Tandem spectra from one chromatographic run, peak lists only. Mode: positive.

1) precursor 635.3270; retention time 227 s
163.1098 | 2
215.1359 | 1
219.1726 | 3
223.0513 | 1
241.1944 | 1
271.2010 | 1
279.1121 | 2
297.1236 | 1
335.1681 | 1
335.1811 | 1
361.0961 | 2
467.1397 | 5
523.1977 | 12
579.2623 | 18
635.3241 | 100

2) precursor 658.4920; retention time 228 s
89.0599 | 1
133.0686 | 1
177.0896 | 17
313.2741 | 1
359.2464 | 1
380.3000 | 1
459.2613 | 4
459.2899 | 1
593.3578 | 1
596.8206 | 1
597.2216 | 1
598.2490 | 1
605.4631 | 1
623.4600 | 2
640.5065 | 1
641.4731 | 1
658.4852 | 100

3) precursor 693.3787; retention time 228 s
59.0620 | 3
301.1401 | 6
302.1438 | 7
303.1442 | 4
347.2492 | 1
413.2632 | 10
414.2677 | 20
415.2724 | 17
578.5253 | 17
633.3182 | 1
676.4963 | 1
693.3820 | 100

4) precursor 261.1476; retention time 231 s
71.9532 | 4
98.9760 | 100
99.9767 | 23
120.0914 | 3
140.0007 | 34
140.9531 | 3
140.9782 | 3
141.0035 | 24
158.9894 | 24
159.0331 | 25
160.0007 | 17
160.0325 | 10
160.0443 | 4
162.0980 | 3
184.1039 | 5
200.0603 | 8
201.0298 | 5
201.0628 | 21
220.0661 | 7
226.1884 | 7

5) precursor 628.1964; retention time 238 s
149.0440 | 2
207.0306 | 6
223.0619 | 20
241.0732 | 4
266.9974 | 14
281.0508 | 20
297.0800 | 7
315.0921 | 3
324.9948 | 2
341.0151 | 15
355.0704 | 86
371.1013 | 100
389.1107 | 4
429.0857 | 19
445.1204 | 32
593.1483 | 4
593.1699 | 4
611.1542 | 4
611.1833 | 4
611.3150 | 2
611.4080 | 4
628.1960 | 92

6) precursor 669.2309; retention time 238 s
59.0641 | 54
219.1745 | 100
279.0901 | 30
279.1071 | 11
279.1306 | 8
413.2672 | 47
486.8596 | 5
502.8402 | 11
549.0892 | 9
596.3486 | 15
596.3774 | 32

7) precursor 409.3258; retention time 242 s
71.0867 | 2
113.1301 | 2
149.0219 | 46
150.0269 | 21
167.0319 | 8
168.0379 | 4
261.1524 | 2
279.1585 | 2
280.1575 | 3
338.2402 | 1
391.2914 | 1
391.3486 | 1
392.2856 | 37
409.3276 | 100

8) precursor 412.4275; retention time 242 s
72.0877 | 4
88.1119 | 48
100.1106 | 4
109.1128 | 6
151.1497 | 7
171.0668 | 7
181.1244 | 13
311.1770 | 5
324.3335 | 14
333.3514 | 5
341.3160 | 3
377.3383 | 34
394.3650 | 8
395.3865 | 100
412.4272 | 93

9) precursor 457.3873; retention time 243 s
69.0673 | 2
71.0868 | 2
95.0861 | 3
123.1135 | 3
125.0970 | 3
127.0714 | 2
155.0359 | 2
162.1418 | 3
189.1635 | 2
190.1694 | 3
285.1705 | 8
296.2538 | 3
316.3065 | 14
318.3232 | 5
323.2223 | 7
333.3170 | 2
333.3296 | 3
334.3195 | 33
336.3359 | 8
351.3213 | 8
352.3311 | 32
362.3133 | 13
370.2614 | 2
380.3348 | 3
396.3523 | 7
397.2935 | 18
398.3255 | 4
416.2685 | 6
422.3378 | 4
440.3481 | 100

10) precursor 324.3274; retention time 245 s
86.0982 | 2
121.0239 | 1
149.0221 | 48
205.0852 | 21
279.0869 | 2
279.1598 | 40
307.2652 | 1
324.3253 | 100

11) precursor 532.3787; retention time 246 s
59.0619 | 6
119.0838 | 24
120.0855 | 11
125.0979 | 5
142.1358 | 5
195.1725 | 8
225.1260 | 4
227.1278 | 7
245.1431 | 5
255.2288 | 4
259.1547 | 37
281.1932 | 8
307.2929 | 5
313.2733 | 62
313.2927 | 10
325.2986 | 6
325.3158 | 10
327.2849 | 5
333.3257 | 6
353.3080 | 14
370.3398 | 21
377.2995 | 11
398.2116 | 4
403.1968 | 5
412.1865 | 8
414.2648 | 9
423.2779 | 4
426.0002 | 4
472.2840 | 14
473.2665 | 14
475.1009 | 6
483.3830 | 9
497.3839 | 100
497.4321 | 4
515.3489 | 17
515.3803 | 17

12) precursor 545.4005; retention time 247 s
132.0467 | 4
149.0683 | 2
149.0782 | 4
296.2977 | 4
338.3110 | 24
415.3335 | 100
415.3819 | 3
527.3941 | 43
545.4023 | 64

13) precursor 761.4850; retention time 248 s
179.1061 | 3
184.0723 | 4
219.1738 | 63
688.4014 | 3
744.4607 | 8
761.4860 | 100

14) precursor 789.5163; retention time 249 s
184.0708 | 7
185.0768 | 1
219.1736 | 1
603.5332 | 1
604.5346 | 15
674.6293 | 1
729.2574 | 1
729.3298 | 1
787.0392 | 1
789.5231 | 100

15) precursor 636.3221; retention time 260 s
563.2339 | 3
589.2859 | 10
619.2953 | 100
636.3226 | 15

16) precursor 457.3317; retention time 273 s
59.0630 | 2
88.1105 | 1
173.0439 | 1
285.1642 | 4
323.2304 | 4
375.3208 | 1
379.3214 | 1
397.2951 | 20
399.2531 | 1
408.3529 | 1
416.2734 | 2
429.3276 | 1
439.3995 | 1
440.2757 | 3
440.3781 | 5
440.4349 | 2
457.3306 | 100

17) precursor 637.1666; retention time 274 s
164.9501 | 3
417.0845 | 3
479.0739 | 6
581.1057 | 81
581.2310 | 4
620.3129 | 6
637.1696 | 100

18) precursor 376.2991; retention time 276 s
88.1121 | 6
97.0677 | 2
249.2583 | 3
256.9660 | 11
267.2711 | 10
285.2731 | 4
316.0089 | 1
341.1850 | 4
341.2072 | 2
341.2679 | 5
341.3073 | 30
359.2581 | 1
359.3134 | 46
376.2949 | 100

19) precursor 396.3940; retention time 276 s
59.0627 | 86
118.0897 | 6
118.1227 | 3
151.0269 | 2
155.1130 | 2
295.1986 | 4
313.0565 | 4
338.3380 | 5
351.3356 | 3
361.3170 | 4
379.3597 | 16
396.3918 | 100

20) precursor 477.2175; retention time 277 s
159.0789 | 2
193.0402 | 2
205.0382 | 2
213.1625 | 4
215.1421 | 10
223.0509 | 14
243.1731 | 4
271.2046 | 18
279.1136 | 27
305.0324 | 14
335.1770 | 54
361.0962 | 39
417.1586 | 100
477.2189 | 8

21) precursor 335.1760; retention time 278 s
57.0707 | 5
71.0852 | 1
128.0674 | 2
129.0816 | 4
131.0709 | 1
149.0237 | 6
159.0814 | 3
177.1247 | 2
187.1565 | 1
193.0408 | 5
197.1262 | 2
199.0913 | 1
205.0444 | 3
213.1618 | 2
215.1425 | 7
215.1543 | 3
223.0486 | 8
223.0914 | 2
227.0867 | 2
228.1481 | 2
228.8986 | 2
231.1742 | 2
243.1732 | 14
243.1936 | 3
256.9633 | 4
256.9743 | 4
261.1025 | 2
269.1940 | 3
271.2031 | 31
277.1273 | 6
278.2485 | 2
279.1149 | 19
281.1320 | 3
283.1481 | 12
300.1863 | 5
335.1781 | 100

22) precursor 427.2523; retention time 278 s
88.1179 | 1
123.1200 | 1
129.0510 | 2
137.1335 | 1
149.0171 | 1
151.1481 | 1
164.9843 | 11
179.0004 | 15
180.9736 | 1
185.1173 | 3
194.9991 | 1
247.0651 | 12
261.0717 | 7
263.0603 | 4
265.0733 | 1
321.0922 | 1
324.3260 | 3
325.1579 | 1
329.1416 | 1
344.8811 | 1
409.0165 | 1
409.3643 | 2
410.3278 | 3
410.4178 | 2
427.2519 | 100

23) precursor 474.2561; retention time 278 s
147.0201 | 9
147.1165 | 2
148.0236 | 3
148.1196 | 2
165.0310 | 4
210.9913 | 3
229.0018 | 4
305.0343 | 3
306.0400 | 3
361.0959 | 5
362.0992 | 9
417.1604 | 26
418.1635 | 100

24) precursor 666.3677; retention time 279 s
335.1770 | 2
433.1540 | 2
453.1241 | 2
509.1849 | 11
565.2486 | 9
621.3115 | 93
666.3690 | 100

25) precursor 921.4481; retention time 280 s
301.1404 | 17
643.2932 | 100
921.4470 | 70

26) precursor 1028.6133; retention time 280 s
391.2856 | 3
509.1876 | 3
565.2474 | 6
621.3119 | 100
638.3385 | 51
1028.6165 | 26

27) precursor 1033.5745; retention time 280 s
413.2660 | 36
643.2919 | 68
1033.5735 | 100

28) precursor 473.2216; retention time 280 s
147.0202 | 11
147.1162 | 3
165.0307 | 5
210.9916 | 3
229.0017 | 5
305.0345 | 5
361.0963 | 12
361.1935 | 4
417.1596 | 100
473.2220 | 49

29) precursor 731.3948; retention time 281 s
111.0554 | 1
111.0906 | 47
184.0733 | 11
339.2731 | 1
340.2896 | 2
590.4886 | 1
590.5762 | 1
621.3136 | 2
729.0458 | 3
729.2914 | 2
731.3961 | 100

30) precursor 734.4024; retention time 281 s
114.0910 | 5
184.0721 | 24
509.1842 | 6
565.2524 | 4
621.3080 | 100
734.3970 | 87

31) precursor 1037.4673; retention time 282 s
415.2774 | 2
417.1609 | 21
509.1873 | 8
565.2554 | 6
621.3111 | 100
643.3179 | 3
644.2860 | 3
645.3135 | 3
977.3037 | 2
1037.4591 | 77

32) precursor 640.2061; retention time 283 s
223.0509 | 3
224.0543 | 2
271.2050 | 2
272.2083 | 3
279.1131 | 3
280.1172 | 3
335.1771 | 3
336.1802 | 4
337.1838 | 3
454.1260 | 5
455.1289 | 6
509.1847 | 4
510.1884 | 17
511.1912 | 23
566.2505 | 10
567.2543 | 26
622.3141 | 16
623.3160 | 100

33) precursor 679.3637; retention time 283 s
59.0628 | 26
335.1761 | 1
453.1271 | 1
509.1837 | 3
565.2468 | 2
621.3098 | 12
677.1993 | 3
679.3635 | 100

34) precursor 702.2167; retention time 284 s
223.0613 | 5
266.9991 | 2
281.0506 | 5
297.0819 | 4
341.0239 | 9
355.0710 | 22
371.1014 | 22
429.0877 | 16
445.1203 | 15
519.1396 | 2
643.2933 | 50
644.2950 | 100
667.1856 | 2
702.2226 | 66

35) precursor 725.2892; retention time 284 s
102.1274 | 3
622.3065 | 3
623.3158 | 4
624.3221 | 11
643.2937 | 100
684.2411 | 12
725.2924 | 63

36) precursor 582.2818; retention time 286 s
147.0619 | 2
223.0470 | 3
267.2729 | 2
271.2116 | 3
279.1232 | 2
335.1707 | 3
397.0591 | 2
413.3243 | 16
431.3358 | 21
453.1163 | 5
509.1856 | 15
547.4093 | 2
565.2488 | 100
565.3981 | 13
565.4219 | 5
582.2866 | 7

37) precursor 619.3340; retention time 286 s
509.1894 | 52
565.2473 | 37
601.4093 | 25
619.3258 | 100

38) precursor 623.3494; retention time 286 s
215.1419 | 4
216.1460 | 4
223.0513 | 14
224.0546 | 11
225.0581 | 5
241.0647 | 2
271.2048 | 7
272.2080 | 10
273.2104 | 6
279.1142 | 12
280.1171 | 14
281.1197 | 7
335.1768 | 8
336.1798 | 15
337.1828 | 12
398.0636 | 4
399.0647 | 4
433.1568 | 2
434.1569 | 5
435.1575 | 7
453.1229 | 5
454.1261 | 21
455.1286 | 24
509.1854 | 10
510.1896 | 55
511.1916 | 100
566.2521 | 25
567.2544 | 80
621.3365 | 5

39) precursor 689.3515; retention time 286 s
69.0455 | 11
503.3028 | 2
574.5011 | 1
621.2983 | 3
621.3170 | 1
628.3030 | 4
628.3217 | 3
628.3304 | 2
629.3245 | 42
629.3622 | 6
643.2975 | 10
645.1774 | 3
647.3355 | 7
647.3482 | 3
689.3542 | 100

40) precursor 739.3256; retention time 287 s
118.0446 | 4
118.0847 | 6
118.1223 | 9
119.0267 | 32
119.0876 | 3
119.1225 | 2
119.1342 | 2
335.1777 | 1
509.1813 | 3
509.1987 | 3
565.2515 | 5
566.2511 | 1
621.3094 | 50
622.2982 | 1
624.5125 | 5
638.3298 | 12
638.3687 | 1
643.2723 | 1
643.2905 | 2
643.3162 | 3
679.2358 | 3
722.3291 | 1
722.3895 | 9
737.1567 | 1
739.3361 | 100

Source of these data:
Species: Mus musculus
Study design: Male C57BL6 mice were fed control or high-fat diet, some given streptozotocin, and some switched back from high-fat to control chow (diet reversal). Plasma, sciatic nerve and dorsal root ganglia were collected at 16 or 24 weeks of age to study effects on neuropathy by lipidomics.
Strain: C57BL/6
Treatment: high-fat diet
Time: 24 weeks of age
Material: sciatic nerve
Data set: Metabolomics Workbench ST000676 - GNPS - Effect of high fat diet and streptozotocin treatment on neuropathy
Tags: Metabolomics Workbench, ST000676, MS analysis
